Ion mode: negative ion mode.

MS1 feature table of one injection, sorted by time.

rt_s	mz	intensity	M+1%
583	250.942	1.0e1	-
583	188.887	1.0e1	-
583	305.781	6.1e0	-
584	140.902	2.1e1	-
585	344.861	1.4e1	-
586	117.928	2.0e1	-
587	146.898	2.5e1	-
587	296.774	5.1e0	-
587	129.934	5.1e0	-
588	174.865	1.9e1	-
588	142.900	1.2e1	-
590	248.937	1.4e1	-
590	342.861	1.1e1	-
590	172.957	7.1e0	-
591	101.935	8.1e0	-
591	430.799	5.1e0	-
592	112.986	9.1e0	-
593	103.918	6.1e0	-
594	137.011	1.5e1	-
594	145.901	1.3e1	-
595	100.933	2.4e1	-
595	143.897	2.0e1	-
595	148.904	1.7e1	-
596	340.862	1.4e1	-
596	308.783	9.1e0	-
597	144.896	2.0e1	-
597	118.926	7.1e0	-
599	217.832	6.3e0	-
599	759.562	3.0e0	-
600	175.881	5.1e0	-
601	262.822	1.3e1	-
601	184.888	8.1e0	-
602	188.890	8.1e0	-
603	148.899	1.6e1	-
603	118.926	7.1e0	-
603	103.920	6.1e0	-
605	140.901	1.9e1	-
605	112.986	1.3e1	-
605	217.824	4.4e0	-
606	104.928	5.1e0	-
608	190.890	1.1e1	-
609	137.007	1.6e1	-
609	146.941	1.2e1	-
609	342.854	1.0e1	-
611	112.982	1.5e1	-
611	344.854	1.2e1	-
611	229.181	9.1e0	-
611	303.779	8.5e0	-
612	146.897	1.7e1	-
613	129.934	5.1e0	-
614	142.895	1.3e1	-
614	250.943	1.0e1	-
614	183.011	4.1e0	-
615	248.940	7.1e0	-
615	309.865	3.7e0	-
616	319.773	4.1e0	-
617	722.372	1.0e1	-
617	308.790	8.1e0	-
617	304.775	8.1e0	-
618	145.898	1.3e1	-
618	102.951	6.1e0	-
619	100.934	1.7e1	-
619	344.860	1.5e1	-
619	246.937	1.2e1	-
619	102.933	1.0e1	-
619	114.935	7.1e0	-
619	260.812	7.1e0	-
619	330.986	6.1e0	-
620	249.152	1.2e1	-
621	243.199	5.1e0	-
622	368.988	4.1e0	-
623	190.887	8.9e0	-
623	220.833	7.1e0	-
624	145.903	1.3e1	-
624	246.932	7.1e0	-
625	100.931	2.4e1	-
625	563.322	9.7e0	-
625	134.891	5.5e0	-
625	127.930	3.0e0	-
627	137.010	1.5e1	-
627	188.887	9.1e0	-
627	189.883	8.1e0	-
628	401.812	8.1e0	-
630	142.897	1.7e1	-
630	144.894	9.9e0	-
630	496.738	5.1e0	-
631	342.857	1.2e1	-
633	319.762	6.1e0	-
634	144.924	1.1e1	-
634	175.887	4.1e0	-
635	192.892	6.1e0	-
636	117.931	1.5e1	-
636	306.780	8.2e0	-
636	168.991	3.0e0	-
636	345.857	3.0e0	-
638	114.934	9.1e0	-
639	145.897	1.0e1	-
639	118.930	1.0e1	-
640	104.929	6.4e0	-
641	262.822	1.0e1	-
641	113.924	7.1e0	-
642	563.338	9.1e0	-
642	298.797	4.1e0	-
643	174.860	1.2e1	-
643	190.888	1.1e1	-
644	164.895	2.0e1	-
644	174.865	1.9e1	-
644	137.007	1.2e1	-
644	214.830	4.1e0	-
645	418.970	2.2e1	-
646	344.861	1.5e1	-
646	256.820	9.1e0	-
646	102.954	7.1e0	-
646	101.935	7.1e0	-
646	560.722	4.1e0	-
647	429.800	1.1e1	-
648	220.826	6.1e0	-
648	134.895	5.1e0	-
649	184.892	7.1e0	-
649	250.945	6.1e0	-
650	304.796	6.9e0	-
650	118.931	6.1e0	-
651	143.900	1.9e1	-
651	144.895	1.5e1	-
651	262.823	1.1e1	-
651	340.863	7.1e0	-
652	102.936	1.3e1	-
652	113.928	7.1e0	-
652	457.793	6.1e0	-
653	146.929	9.1e0	-
653	104.932	5.1e0	-
654	187.941	5.1e0	-
656	402.811	6.1e0	-
656	308.779	5.1e0	-
656	183.008	4.1e0	-
657	114.933	6.1e0	-
658	265.151	1.2e1	-
658	114.937	1.0e1	-
658	145.899	9.7e0	-
658	248.932	8.1e0	-
658	244.812	3.0e0	-
659	262.819	1.3e1	-
660	174.864	1.7e1	-
661	164.898	2.3e1	-
661	137.008	1.5e1	-
661	143.898	1.5e1	-
661	318.769	5.1e0	-
663	146.897	2.4e1	-
663	342.860	1.3e1	-
663	188.881	6.1e0	-
664	140.901	1.2e1	-
665	137.011	1.7e1	-
667	270.866	1.0e1	-
667	118.926	6.9e0	-
668	300.798	5.1e0	-
669	475.800	5.1e0	-
671	188.888	6.1e0	-
672	243.197	9.1e0	-
673	112.984	1.2e1	-
673	490.787	6.1e0	-
673	189.888	5.1e0	-
674	113.925	4.1e0	-
675	144.923	2.1e1	-
675	187.893	1.2e1	-
675	486.288	3.7e0	-
676	158.893	1.8e1	-
676	103.922	4.1e0	-
677	148.901	9.1e0	-
677	178.854	6.1e0	-
677	192.884	3.0e0	-
679	137.008	2.1e1	-
679	265.150	1.9e1	-
682	100.934	2.3e1	-
683	476.282	8.1e0	-
683	134.893	5.1e0	-
684	158.891	2.2e1	-
684	140.901	1.2e1	-
684	199.850	5.1e0	-
685	340.859	1.3e1	-
686	117.928	2.0e1	-
687	418.794	6.1e0	-
689	256.831	7.8e0	-
690	174.868	1.6e1	-
690	190.888	1.0e1	-
692	144.900	1.8e1	-
693	176.855	7.1e0	-
694	595.284	1.1e1	-
695	297.158	1.0e1	-
695	188.892	6.1e0	-
696	125.931	8.7e0	-
696	127.934	7.5e0	-
696	543.714	4.1e0	-
697	164.898	2.0e1	-
698	187.883	7.1e0	-
700	148.901	9.1e0	-
700	262.815	7.1e0	-
701	129.933	5.1e0	-
702	164.893	1.8e1	-
702	134.893	6.1e0	-
702	169.882	5.1e0	-
703	261.823	6.1e0	-
704	102.945	1.0e1	-
705	340.853	1.0e1	-
706	174.865	1.6e1	-
706	145.900	8.7e0	-
709	117.927	1.9e1	-
709	542.728	5.1e0	-
710	137.010	1.5e1	-
710	142.895	1.2e1	-
711	190.892	1.7e1	-
712	144.922	1.7e1	-
712	199.843	6.1e0	-
713	144.898	1.8e1	-
713	143.900	1.1e1	-
715	156.893	2.4e1	-
715	102.935	9.9e0	-
716	112.985	1.9e1	-
716	220.838	4.1e0	-
717	137.007	1.8e1	-
718	114.936	1.0e1	-
720	143.895	1.0e1	-
721	144.925	1.5e1	-
721	342.849	1.0e1	-
722	158.896	1.5e1	-
722	190.926	4.1e0	-
723	429.804	5.1e0	-
724	125.927	7.1e0	-
725	713.179	8.1e0	-
725	154.951	5.1e0	-
726	144.900	1.5e1	-
726	248.940	5.1e0	-
728	117.929	2.0e1	-
729	815.537	6.1e0	-
731	156.892	2.0e1	-
731	145.897	6.1e0	-
731	113.930	4.1e0	-
732	488.791	7.1e0	-
732	418.975	4.1e0	-
732	307.794	3.0e0	-
733	161.893	1.8e1	-
733	114.937	6.1e0	-
736	143.898	1.1e1	-
736	209.919	3.0e0	-
737	161.894	2.0e1	-
737	137.009	1.3e1	-
737	429.794	5.1e0	-
737	317.761	4.1e0	-
740	344.861	1.2e1	-
741	118.927	8.0e0	-
743	102.935	1.4e1	-
743	304.774	5.1e0	-
743	169.882	3.0e0	-
744	158.896	1.7e1	-
744	114.934	7.1e0	-
745	113.921	6.1e0	-
746	137.013	1.9e1	-
747	175.892	5.1e0	-
748	174.864	1.7e1	-
748	340.860	1.7e1	-
749	125.928	7.1e0	-
753	164.892	1.8e1	-
753	265.150	9.1e0	-
753	487.308	8.8e0	-
753	180.892	4.1e0	-
754	344.866	1.3e1	-
754	340.867	8.3e0	-
754	168.989	6.4e0	-
754	136.890	5.1e0	-
755	146.900	1.5e1	-
755	379.150	1.5e1	-
755	311.169	1.1e1	-
755	101.934	7.4e0	-
755	252.857	3.0e0	-
756	159.894	2.4e1	-
756	117.930	1.6e1	-
756	154.944	6.1e0	-
757	142.900	9.1e0	-
757	140.896	9.1e0	-
757	145.897	8.1e0	-
757	316.866	6.1e0	-
758	186.892	6.1e0	-
758	271.227	5.1e0	-
759	146.938	1.2e1	-
760	145.921	5.1e0	-
762	137.010	1.4e1	-
763	143.898	1.2e1	-
764	164.894	1.9e1	-
766	144.923	1.8e1	-
766	158.893	1.6e1	-
767	143.900	1.2e1	-
767	114.936	1.1e1	-
767	104.927	4.3e0	-
767	142.943	3.0e0	-
769	176.862	8.3e0	-
770	169.882	4.1e0	-
771	340.857	1.8e1	-
771	140.902	6.1e0	-
772	418.787	4.1e0	-
773	160.894	2.1e1	-
773	142.897	7.0e0	-
774	174.866	1.6e1	-
774	270.863	8.1e0	-
775	137.007	1.4e1	-
775	154.946	8.1e0	-
776	102.931	7.1e0	-
777	114.932	5.1e0	-
778	134.894	6.1e0	-
779	713.169	1.3e1	-
779	169.878	4.1e0	-
784	132.922	4.1e0	-
786	112.986	2.3e1	-
786	146.898	1.3e1	-
786	127.929	8.1e0	-
786	140.903	7.1e0	-
787	309.173	1.2e1	-
789	156.895	1.9e1	-
789	174.866	1.8e1	-
789	136.894	5.5e0	-
790	158.896	1.3e1	-
792	144.927	1.9e1	-
792	164.893	1.4e1	-
793	142.897	7.1e0	-
793	186.932	6.1e0	-
794	146.939	7.1e0	-
795	140.895	7.1e0	-
796	311.164	1.6e1	-
797	134.892	9.4e0	-
797	715.176	5.1e0	-
799	117.927	2.2e1	-
799	143.899	1.0e1	-
800	161.892	1.3e1	-
801	158.892	1.3e1	-
801	269.217	4.1e0	-
802	137.014	1.3e1	-
802	714.164	7.1e0	-
803	178.890	6.1e0	-
804	117.931	2.1e1	-
804	118.931	1.3e1	-
804	114.936	1.0e1	-
805	164.890	1.5e1	-
806	101.935	6.1e0	-
807	340.859	1.9e1	-
808	174.860	1.1e1	-
808	297.240	9.1e0	-
809	159.897	1.7e1	-
809	344.850	1.7e1	-
809	102.932	1.3e1	-
811	160.895	2.0e1	-
811	192.929	4.2e0	-
812	270.863	7.1e0	-
812	113.929	6.1e0	-
813	146.896	1.1e1	-
813	533.721	4.1e0	-
814	164.891	1.3e1	-
814	353.205	5.1e0	-
815	146.931	1.2e1	-
815	154.940	8.1e0	-
816	161.892	1.8e1	-
818	311.169	2.0e1	-
818	492.774	8.1e0	-
818	216.851	4.1e0	-
819	713.178	1.4e1	-
819	187.940	5.1e0	-
820	104.930	6.1e0	-
821	485.286	2.1e1	-
821	187.886	3.0e0	-
822	174.865	1.3e1	-
823	381.237	1.2e1	-
824	297.246	1.2e1	-
824	146.927	1.0e1	-
824	125.931	8.8e0	-
825	485.277	2.4e1	-
825	162.895	2.2e1	-
825	112.985	2.1e1	-
825	340.863	1.5e1	-
825	127.933	8.4e0	-
825	113.928	8.1e0	-
825	265.156	6.1e0	-
826	182.993	6.9e0	-
827	568.691	4.1e0	-
827	1831.058	3.0e0	-
828	142.893	1.1e1	-
829	156.895	1.5e1	-
829	158.894	1.1e1	-
829	118.928	8.1e0	-
829	901.576	4.1e0	-
831	102.937	1.5e1	-
831	1636.000	3.0e0	-
835	1085.448	6.1e0	-
836	143.897	6.1e0	-
836	1159.644	3.0e0	-
838	297.242	4.1e0	-
839	485.283	1.9e1	-
840	160.895	2.3e1	-
840	344.854	9.1e0	-
841	713.178	1.5e1	-
841	174.863	1.3e1	-
841	429.290	7.1e0	-
841	125.933	5.1e0	-
842	140.898	7.1e0	-
